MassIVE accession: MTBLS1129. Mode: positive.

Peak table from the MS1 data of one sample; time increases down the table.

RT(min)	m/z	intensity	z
1.90	266.010	5.7e3	-
1.90	486.105	5.4e3	-
1.90	122.303	4.7e3	-
1.90	387.126	4.5e3	-
1.90	407.068	4.1e3	-
1.90	121.625	4.0e3	-
1.90	748.189	3.7e3	1
1.90	448.157	3.5e3	-
1.90	455.094	3.1e3	-
1.90	122.928	3.0e3	-
1.91	245.061	9.6e3	-
1.91	247.128	9.3e3	1
1.91	246.206	5.0e3	-
1.91	328.549	4.5e3	-
1.91	243.558	3.4e3	-
1.91	462.116	8.7e3	-
1.91	665.143	5.2e3	-
1.91	627.193	4.0e3	-
1.91	243.554	3.0e3	-
1.91	434.588	3.0e3	-
1.92	343.046	7.6e3	1
1.92	263.068	6.8e3	-
1.92	488.108	5.7e3	-
1.92	107.049	4.6e3	-
1.92	178.541	3.2e3	-
1.92	148.075	3.0e3	-
1.92	285.083	9.3e3	-
1.92	323.037	4.6e3	-
1.92	136.013	3.3e3	-
1.92	191.538	3.1e3	-
1.93	278.105	6.1e3	-
1.93	367.150	1.5e4	1
1.93	244.165	8.5e3	-
1.93	357.248	7.9e3	1
1.93	195.110	5.3e3	-
1.93	272.017	4.1e3	-
1.94	267.133	6.3e3	-
1.95	236.070	9.0e3	-
1.96	151.033	3.8e3	-
1.96	236.995	3.5e3	-
